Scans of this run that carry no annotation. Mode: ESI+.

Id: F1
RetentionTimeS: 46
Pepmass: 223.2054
120.080: 0.096 / 125.098: 0.129 / 149.063: 0.107 / 149.844: 0.026 / 159.980: 0.114 / 165.041: 0.144
169.083: 0.103 / 174.131: 0.140 / 207.144: 0.065 / 223.204: 1.000
END

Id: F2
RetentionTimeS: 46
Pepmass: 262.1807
107.049: 0.247 / 147.103: 0.164 / 157.130: 0.296 / 181.072: 0.115 / 181.100: 0.569 / 185.131: 0.349
196.115: 0.122 / 203.028: 1.000 / 205.036: 0.039 / 219.116: 0.151 / 227.083: 0.148 / 239.205: 0.191
243.120: 0.115 / 245.083: 0.247
END

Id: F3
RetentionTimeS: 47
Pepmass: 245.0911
115.075: 0.081 / 161.024: 0.075 / 166.084: 0.085 / 181.098: 0.896 / 182.100: 0.173 / 185.152: 0.056
203.035: 1.000 / 204.037: 0.135 / 227.080: 0.072 / 227.239: 0.125 / 228.139: 0.033 / 245.094: 0.581
END

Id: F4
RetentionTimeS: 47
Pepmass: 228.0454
103.954: 0.065 / 183.111: 0.126 / 201.048: 0.034 / 228.042: 1.000
END

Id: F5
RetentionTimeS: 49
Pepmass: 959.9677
125.082: 0.168 / 249.058: 0.180 / 265.080: 0.032 / 477.902: 0.142 / 644.016: 0.109 / 647.016: 0.124
703.818: 0.094 / 741.909: 0.097 / 943.928: 0.035 / 957.920: 0.147 / 957.997: 0.283 / 959.970: 1.000
END

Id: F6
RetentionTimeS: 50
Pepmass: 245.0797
97.990: 0.047 / 155.000: 0.031 / 157.089: 0.067 / 171.136: 0.054 / 181.096: 0.214 / 181.131: 0.048
202.973: 0.049 / 203.032: 1.000 / 204.033: 0.126 / 227.086: 0.059
END

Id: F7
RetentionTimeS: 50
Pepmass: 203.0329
107.031: 0.100 / 146.056: 0.110 / 159.082: 0.110 / 185.053: 0.090 / 187.096: 0.114 / 188.074: 0.280
203.034: 1.000
END

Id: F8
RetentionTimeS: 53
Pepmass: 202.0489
173.130: 1.000
END

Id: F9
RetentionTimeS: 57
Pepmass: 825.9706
205.099: 1.000 / 245.895: 0.428 / 250.886: 0.530 / 261.060: 0.551 / 299.917: 0.418 / 311.894: 0.673
328.964: 0.347 / 334.903: 0.357 / 337.910: 0.602 / 357.887: 0.632 / 518.966: 0.490 / 569.983: 0.194
577.338: 0.265 / 579.929: 0.541 / 581.917: 0.643 / 622.050: 0.316 / 693.958: 0.612 / 784.924: 0.337
END

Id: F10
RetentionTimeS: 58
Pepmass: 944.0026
301.003: 0.722 / 558.112: 1.000 / 566.951: 0.759 / 833.868: 0.666 / 930.092: 0.222
END

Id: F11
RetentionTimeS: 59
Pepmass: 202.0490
87.033: 0.203 / 144.020: 0.254 / 183.791: 0.085 / 202.049: 1.000
END

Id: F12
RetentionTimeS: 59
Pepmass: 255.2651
97.091: 0.185 / 112.111: 0.182 / 130.044: 0.155 / 181.135: 0.113 / 195.106: 0.173 / 197.131: 0.227
198.089: 0.179 / 249.113: 0.140 / 255.265: 1.000
END

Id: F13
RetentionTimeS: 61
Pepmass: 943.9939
735.144: 0.300 / 762.776: 0.082 / 900.898: 0.130 / 929.364: 0.072 / 943.989: 1.000
END

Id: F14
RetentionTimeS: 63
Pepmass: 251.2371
191.063: 0.188 / 192.061: 0.040 / 197.094: 0.139 / 205.162: 0.151 / 251.236: 1.000
END

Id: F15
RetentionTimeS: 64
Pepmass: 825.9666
205.092: 0.104 / 233.068: 0.138 / 245.877: 0.122 / 317.050: 0.094 / 329.914: 0.127 / 357.910: 0.091
419.925: 0.112 / 427.917: 0.088 / 564.009: 0.203 / 581.919: 0.094 / 582.943: 0.104 / 594.658: 0.132
693.940: 0.086 / 694.932: 0.088 / 694.966: 0.088 / 728.267: 0.125 / 783.917: 0.120 / 825.969: 1.000
END

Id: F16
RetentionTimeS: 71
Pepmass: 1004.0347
547.041: 0.063 / 560.127: 0.052 / 632.683: 0.051 / 675.197: 0.078 / 678.859: 0.040 / 683.073: 0.035
811.021: 0.038 / 818.202: 0.049 / 943.820: 0.041 / 943.901: 0.133 / 943.995: 1.000 / 944.154: 0.054
944.988: 0.345 / 951.856: 0.030
END

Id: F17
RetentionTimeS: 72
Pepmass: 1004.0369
298.087: 0.043 / 558.951: 0.043 / 738.778: 0.035 / 746.875: 0.051 / 753.751: 0.047 / 893.081: 0.033
922.017: 0.072 / 943.850: 0.071 / 943.930: 0.105 / 943.998: 1.000 / 944.997: 0.279
END

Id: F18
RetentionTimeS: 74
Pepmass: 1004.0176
330.840: 0.123 / 359.899: 0.130 / 465.727: 0.090 / 508.777: 0.166 / 607.027: 0.106 / 677.931: 0.126
722.835: 0.113 / 932.093: 0.076 / 943.765: 0.070 / 943.985: 1.000 / 944.904: 0.120 / 944.957: 0.252
945.010: 0.319 / 945.077: 0.086 / 961.051: 0.080 / 965.377: 0.047
END

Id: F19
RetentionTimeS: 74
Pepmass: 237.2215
97.101: 0.163 / 180.115: 0.122 / 193.206: 0.048 / 235.170: 0.173 / 237.221: 1.000
END

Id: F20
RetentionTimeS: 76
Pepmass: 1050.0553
129.051: 1.000 / 129.079: 0.181 / 131.056: 0.203 / 211.109: 0.138 / 283.106: 0.130 / 390.751: 0.181
438.802: 0.094 / 692.097: 0.105 / 692.132: 0.080 / 692.176: 0.047 / 700.811: 0.141 / 742.655: 0.185
920.946: 0.087 / 922.029: 0.130 / 943.979: 0.185 / 944.964: 0.109
END

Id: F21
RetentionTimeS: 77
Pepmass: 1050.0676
129.052: 1.000 / 130.087: 0.121 / 227.078: 0.127 / 236.128: 0.069 / 677.998: 0.058 / 693.196: 0.105
769.962: 0.040 / 941.049: 0.071 / 1005.985: 0.081
END

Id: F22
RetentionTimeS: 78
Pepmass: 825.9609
205.069: 0.212 / 245.898: 0.144 / 247.920: 0.165 / 282.981: 0.225 / 316.946: 0.186 / 335.910: 0.208
336.879: 0.195 / 410.093: 0.148 / 466.962: 0.195 / 581.932: 0.275 / 622.037: 0.407 / 693.929: 0.153
694.979: 0.153 / 711.059: 0.165 / 768.042: 0.161 / 783.931: 0.148 / 785.687: 0.148 / 825.970: 1.000
END

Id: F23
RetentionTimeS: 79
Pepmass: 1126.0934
146.058: 0.043 / 147.067: 0.053 / 188.043: 0.041 / 188.069: 0.443 / 205.097: 1.000 / 206.069: 0.053
206.098: 0.221 / 209.125: 0.052 / 466.067: 0.051 / 641.131: 0.053 / 677.994: 0.075 / 786.244: 0.041
789.992: 0.061 / 807.267: 0.043 / 921.929: 0.072 / 922.005: 0.203 / 923.015: 0.078 / 986.052: 0.043
END

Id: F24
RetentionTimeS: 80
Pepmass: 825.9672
205.098: 0.092 / 245.903: 0.160 / 252.917: 0.132 / 297.047: 0.129 / 299.944: 0.096 / 311.948: 0.090
320.927: 0.110 / 378.885: 0.090 / 415.980: 0.088 / 468.916: 0.094 / 469.912: 0.103 / 531.967: 0.088
539.331: 0.156 / 622.027: 0.211 / 673.927: 0.099 / 693.947: 0.125 / 695.935: 0.123 / 825.959: 1.000
END

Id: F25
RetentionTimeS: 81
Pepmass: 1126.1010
159.085: 0.185 / 188.070: 0.595 / 189.075: 0.076 / 205.099: 1.000 / 206.098: 0.311 / 286.941: 0.056
321.924: 0.062 / 521.988: 0.042 / 642.998: 0.045 / 677.879: 0.070 / 727.889: 0.052 / 789.997: 0.056
805.878: 0.083 / 868.779: 0.045 / 878.532: 0.057 / 921.995: 0.384 / 922.031: 0.356 / 1045.914: 0.043
END

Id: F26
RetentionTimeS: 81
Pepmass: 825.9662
188.058: 0.105 / 249.059: 0.154 / 271.154: 0.099 / 299.923: 0.069 / 339.900: 0.072 / 357.904: 0.142
371.840: 0.120 / 469.921: 0.166 / 475.982: 0.093 / 501.058: 0.111 / 543.087: 0.160 / 559.858: 0.175
581.945: 0.337 / 622.039: 0.395 / 693.931: 0.108 / 783.959: 0.105 / 822.022: 0.157 / 825.973: 1.000
END

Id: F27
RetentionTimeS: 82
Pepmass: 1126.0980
188.070: 0.710 / 189.077: 0.107 / 205.095: 1.000 / 206.101: 0.304 / 249.056: 0.059 / 342.925: 0.075
382.938: 0.064 / 528.940: 0.071 / 547.219: 0.043 / 587.089: 0.051 / 677.982: 0.076 / 789.984: 0.044
906.500: 0.047 / 921.811: 0.045 / 921.997: 0.338 / 923.013: 0.079 / 924.021: 0.063 / 943.992: 0.077
END

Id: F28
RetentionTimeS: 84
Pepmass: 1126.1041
188.069: 0.297 / 189.072: 0.049 / 205.097: 1.000 / 206.100: 0.175 / 208.102: 0.036 / 247.944: 0.041
249.087: 0.037 / 283.111: 0.046 / 360.935: 0.039 / 507.066: 0.038 / 789.986: 0.037 / 921.889: 0.038
922.019: 0.281 / 924.028: 0.036 / 1044.831: 0.038
END

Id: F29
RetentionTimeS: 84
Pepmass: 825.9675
206.107: 0.149 / 245.889: 0.115 / 254.937: 0.103 / 299.927: 0.122 / 306.904: 0.110 / 309.981: 0.154
355.903: 0.100 / 411.932: 0.154 / 416.850: 0.090 / 420.975: 0.112 / 469.914: 0.130 / 581.939: 0.245
583.920: 0.093 / 622.030: 0.144 / 622.979: 0.103 / 690.989: 0.100 / 693.931: 0.149 / 825.956: 1.000
END

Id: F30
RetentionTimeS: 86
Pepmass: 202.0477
125.096: 0.218 / 202.050: 1.000
END

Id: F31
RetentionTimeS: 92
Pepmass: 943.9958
229.932: 0.248 / 241.108: 0.087 / 298.126: 0.137 / 322.157: 0.113 / 349.113: 0.128 / 393.281: 0.107
502.914: 0.119 / 558.118: 0.143 / 594.815: 0.078 / 735.844: 0.107 / 789.994: 0.096 / 907.979: 0.084
943.989: 1.000
END

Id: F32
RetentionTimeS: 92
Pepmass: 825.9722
155.970: 0.392 / 238.949: 0.541 / 270.932: 0.338 / 332.219: 0.311 / 337.905: 0.419 / 344.884: 0.676
375.919: 0.365 / 382.884: 0.608 / 471.899: 0.216 / 547.985: 0.554 / 580.947: 0.770 / 581.925: 0.662
693.882: 0.568 / 695.940: 1.000 / 708.962: 0.568 / 790.975: 0.662 / 822.029: 0.351 / 823.001: 0.514
END

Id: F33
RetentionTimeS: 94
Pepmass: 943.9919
382.126: 0.062 / 407.103: 0.058 / 453.961: 0.077 / 664.717: 0.071 / 797.801: 0.023 / 941.032: 0.071
943.980: 1.000
END

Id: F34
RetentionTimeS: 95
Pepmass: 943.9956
352.928: 0.095 / 568.852: 0.034 / 735.872: 0.039 / 873.127: 0.043 / 883.954: 0.053 / 927.465: 0.016
941.022: 0.062 / 943.987: 1.000
END

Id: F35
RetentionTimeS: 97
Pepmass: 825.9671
243.886: 0.305 / 261.919: 0.202 / 298.935: 0.135 / 315.915: 0.138 / 355.905: 0.131 / 358.886: 0.213
449.139: 0.163 / 469.921: 0.142 / 470.917: 0.188 / 490.934: 0.227 / 581.927: 0.174 / 652.022: 0.131
673.925: 0.174 / 693.903: 0.124 / 693.954: 0.277 / 713.965: 0.145 / 823.021: 0.106 / 825.966: 1.000
END

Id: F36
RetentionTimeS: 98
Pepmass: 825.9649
167.928: 0.182 / 245.895: 0.172 / 263.898: 0.130 / 286.893: 0.110 / 335.892: 0.117 / 445.885: 0.110
469.369: 0.114 / 471.350: 0.088 / 471.934: 0.120 / 482.828: 0.162 / 502.995: 0.136 / 561.928: 0.114
574.347: 0.136 / 581.927: 0.166 / 581.950: 0.244 / 583.922: 0.136 / 695.965: 0.130 / 825.961: 1.000
END

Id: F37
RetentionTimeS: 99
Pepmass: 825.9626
157.082: 0.137 / 171.947: 0.115 / 245.894: 0.132 / 247.932: 0.118 / 263.904: 0.121 / 266.882: 0.146
293.899: 0.104 / 318.851: 0.071 / 335.902: 0.170 / 409.935: 0.143 / 468.885: 0.170 / 490.905: 0.184
643.289: 0.154 / 785.921: 0.096 / 822.005: 0.069 / 822.973: 0.121 / 825.967: 1.000
END

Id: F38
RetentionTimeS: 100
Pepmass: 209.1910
187.013: 0.043 / 209.189: 1.000
END

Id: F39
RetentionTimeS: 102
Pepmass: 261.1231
120.079: 0.024 / 136.078: 0.056 / 146.067: 0.054 / 155.070: 0.036 / 159.096: 0.073 / 188.112: 0.052
197.159: 0.059 / 200.150: 0.035 / 203.033: 0.135 / 204.029: 0.062 / 217.134: 0.057 / 233.123: 0.091
242.177: 0.055 / 245.083: 0.039 / 246.098: 0.033 / 261.126: 1.000
END

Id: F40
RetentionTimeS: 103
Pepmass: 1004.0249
84.911: 0.108 / 297.127: 0.125 / 484.730: 0.070 / 561.990: 0.111 / 643.998: 0.137 / 694.072: 0.101
778.267: 0.080 / 788.715: 0.077 / 798.910: 0.082 / 940.788: 0.067 / 943.990: 1.000 / 944.990: 0.113
945.918: 0.159 / 973.973: 0.058
END

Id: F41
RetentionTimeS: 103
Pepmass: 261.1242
98.054: 0.357 / 113.072: 0.305 / 136.070: 0.883 / 159.094: 0.344 / 180.029: 0.136 / 188.098: 0.364
203.034: 0.727 / 233.125: 0.331 / 245.062: 0.234 / 245.088: 1.000
END

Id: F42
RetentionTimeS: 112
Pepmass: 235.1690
179.110: 0.088 / 217.105: 0.103 / 219.136: 0.123 / 230.023: 0.081 / 235.172: 1.000
END

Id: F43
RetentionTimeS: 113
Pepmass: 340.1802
110.070: 0.370 / 115.091: 0.327 / 155.091: 0.451 / 197.133: 0.494 / 221.105: 0.407 / 227.086: 0.586
227.105: 0.432 / 241.019: 0.376 / 243.889: 0.321 / 244.130: 1.000 / 250.107: 0.376 / 253.167: 0.333
260.106: 0.309 / 261.111: 0.340 / 266.120: 0.284 / 276.166: 0.278 / 306.135: 0.414 / 323.149: 0.414
END

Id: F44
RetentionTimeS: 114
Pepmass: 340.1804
84.044: 0.159 / 129.066: 0.147 / 148.094: 0.172 / 171.117: 0.169 / 199.076: 0.153 / 206.997: 0.197
227.104: 0.325 / 244.128: 1.000 / 245.093: 0.175 / 245.139: 0.159 / 266.129: 0.397 / 279.261: 0.156
283.107: 0.222 / 288.116: 0.156 / 305.135: 0.497 / 306.103: 0.153 / 323.142: 0.222 / 324.146: 0.181
END

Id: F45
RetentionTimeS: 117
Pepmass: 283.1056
139.108: 0.627 / 186.137: 0.746 / 192.085: 0.851 / 195.172: 0.701 / 245.188: 0.627 / 246.134: 0.657
247.066: 0.851 / 265.254: 1.000 / 268.146: 0.612
END

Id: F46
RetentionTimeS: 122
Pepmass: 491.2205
147.042: 0.157 / 164.069: 0.135 / 176.009: 0.135 / 181.092: 0.141 / 226.125: 0.141 / 229.156: 1.000
230.154: 0.312 / 245.147: 0.149 / 257.146: 0.179 / 263.067: 0.266 / 265.059: 0.182 / 283.101: 0.168
288.181: 0.130 / 341.156: 0.157 / 361.249: 0.173 / 437.226: 0.160 / 468.241: 0.146 / 489.246: 0.135
END

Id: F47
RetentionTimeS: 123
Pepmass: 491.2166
116.067: 0.240 / 182.041: 0.177 / 200.075: 0.140 / 229.092: 0.251 / 229.157: 1.000 / 239.092: 0.203
244.117: 0.240 / 261.118: 0.177 / 263.066: 0.266 / 284.105: 0.114 / 295.163: 0.199 / 341.190: 0.122
350.186: 0.166 / 360.699: 0.214 / 432.275: 0.214 / 473.208: 0.122 / 488.247: 0.177 / 489.251: 0.184
END

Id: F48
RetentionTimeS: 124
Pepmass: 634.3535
185.047: 0.198 / 209.095: 0.180 / 210.154: 0.161 / 244.131: 0.442 / 245.123: 0.382 / 257.176: 0.232
259.113: 0.198 / 261.859: 0.169 / 278.862: 0.124 / 307.085: 0.165 / 343.168: 0.131 / 352.029: 0.210
374.220: 0.165 / 391.238: 0.131 / 486.215: 0.146 / 631.330: 0.127 / 632.315: 0.202 / 634.353: 1.000
END

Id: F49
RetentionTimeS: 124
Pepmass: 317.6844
91.053: 0.225 / 129.105: 0.655 / 130.087: 0.229 / 147.104: 0.307 / 179.079: 0.247 / 181.134: 0.229
192.101: 0.288 / 199.112: 0.363 / 201.123: 0.240 / 227.108: 1.000 / 244.133: 0.832 / 244.163: 0.247
247.143: 0.214 / 255.119: 0.236 / 275.153: 0.236 / 292.171: 0.536 / 300.158: 0.281 / 317.689: 0.438
END

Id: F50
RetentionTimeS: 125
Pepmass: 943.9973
129.051: 0.175 / 283.107: 0.127 / 324.177: 0.280 / 357.139: 0.185 / 403.232: 0.156 / 454.141: 0.153
460.100: 0.135 / 493.045: 0.095 / 505.095: 0.138 / 534.789: 0.189 / 698.299: 0.138 / 717.312: 0.164
766.218: 0.076 / 850.206: 0.113 / 900.399: 0.171 / 940.986: 0.084 / 941.975: 0.120 / 943.991: 1.000
END

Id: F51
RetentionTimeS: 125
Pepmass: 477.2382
150.056: 0.422 / 197.124: 0.142 / 214.003: 0.190 / 229.153: 1.000 / 230.130: 0.213 / 232.056: 0.284
245.098: 0.213 / 249.091: 0.548 / 250.087: 0.146 / 288.188: 0.168 / 294.046: 0.183 / 414.246: 0.142
417.226: 0.194 / 428.167: 0.198 / 447.038: 0.194 / 475.094: 0.205 / 475.245: 0.131 / 477.240: 0.661
END

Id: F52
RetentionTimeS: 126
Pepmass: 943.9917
244.140: 0.150 / 290.920: 0.143 / 321.255: 0.134 / 340.984: 0.096 / 341.180: 0.086 / 395.256: 0.099
511.985: 0.099 / 600.194: 0.108 / 650.192: 0.140 / 677.979: 0.169 / 723.167: 0.118 / 726.055: 0.137
744.280: 0.045 / 866.006: 0.140 / 872.398: 0.092 / 917.972: 0.073 / 940.981: 0.067 / 943.994: 1.000
END

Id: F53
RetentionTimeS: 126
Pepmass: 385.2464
120.060: 0.217 / 129.079: 0.250 / 155.090: 0.316 / 156.092: 0.202 / 163.093: 0.232 / 165.057: 0.195
168.089: 0.232 / 183.149: 0.338 / 184.154: 0.265 / 185.155: 0.210 / 215.141: 1.000 / 217.114: 0.276
235.115: 0.427 / 249.102: 0.206 / 266.126: 0.463 / 286.157: 0.224 / 314.168: 0.533 / 321.190: 0.221
END

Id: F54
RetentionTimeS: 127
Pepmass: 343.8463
84.080: 0.347 / 110.070: 0.355 / 129.102: 1.000 / 147.120: 0.375 / 157.098: 0.290 / 168.120: 0.266
184.142: 0.259 / 206.149: 0.278 / 208.099: 0.309 / 209.038: 0.274 / 213.088: 0.274 / 230.110: 0.247
230.161: 0.266 / 244.166: 0.969 / 266.146: 0.239 / 277.046: 0.282 / 302.137: 0.270 / 304.168: 0.262
END

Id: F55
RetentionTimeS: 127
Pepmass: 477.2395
101.072: 0.112 / 151.063: 0.157 / 167.083: 0.088 / 168.062: 0.073 / 188.036: 0.065 / 203.107: 0.100
215.053: 0.065 / 229.155: 1.000 / 230.107: 0.077 / 230.166: 0.139 / 234.043: 0.063 / 249.091: 0.307
251.085: 0.097 / 298.162: 0.076 / 332.024: 0.079 / 354.970: 0.073 / 432.226: 0.077 / 475.269: 0.071
END

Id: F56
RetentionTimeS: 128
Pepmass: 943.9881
193.105: 0.218 / 272.143: 0.133 / 355.025: 0.227 / 424.113: 0.218 / 434.987: 0.267 / 457.225: 0.302
466.009: 0.160 / 494.449: 0.156 / 573.239: 0.191 / 690.322: 0.173 / 713.208: 0.187 / 761.124: 0.151
784.769: 0.236 / 799.348: 0.111 / 903.319: 0.240 / 919.309: 0.182 / 940.368: 0.164 / 943.992: 1.000
END

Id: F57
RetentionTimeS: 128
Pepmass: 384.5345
84.048: 0.227 / 101.071: 0.208 / 102.045: 0.155 / 110.071: 0.370 / 195.077: 0.162 / 196.058: 0.175
199.109: 0.235 / 215.139: 0.248 / 217.117: 1.000 / 244.171: 0.155 / 249.097: 0.177 / 259.077: 0.257
266.123: 0.447 / 272.160: 0.185 / 296.159: 0.580 / 314.169: 0.667 / 315.164: 0.149 / 363.180: 0.341
END

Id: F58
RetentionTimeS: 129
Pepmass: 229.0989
181.068: 0.331 / 181.094: 1.000 / 182.096: 0.172 / 188.066: 0.185 / 229.097: 0.757
END

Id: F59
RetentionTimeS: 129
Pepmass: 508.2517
110.072: 0.058 / 156.076: 0.044 / 210.111: 0.036 / 227.110: 0.086 / 230.167: 0.052 / 233.135: 0.025
235.108: 0.049 / 287.091: 0.025 / 291.225: 0.033 / 314.157: 0.044 / 341.187: 0.036 / 359.937: 0.028
391.250: 0.025 / 414.058: 0.065 / 419.196: 0.033 / 420.202: 0.026 / 490.226: 0.054 / 508.250: 1.000
END

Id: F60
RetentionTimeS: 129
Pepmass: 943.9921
244.104: 0.127 / 303.127: 0.127 / 304.966: 0.127 / 381.194: 0.198 / 391.190: 0.117 / 419.078: 0.123
466.200: 0.088 / 489.816: 0.136 / 536.256: 0.123 / 592.982: 0.120 / 614.760: 0.175 / 617.175: 0.117
623.835: 0.140 / 628.265: 0.117 / 729.986: 0.091 / 852.375: 0.101 / 917.453: 0.101 / 943.999: 1.000
END

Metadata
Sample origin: Staphylococcus aureus
Acquired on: maXis
Material: bacterial isolate extract
Clinical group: atopic dermatitis
Extract: ethyl acetate/methanol 50/50, SPE Oasis HLB
Data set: Staphylococcus aureus with Solid Phase Extraction
MassIVE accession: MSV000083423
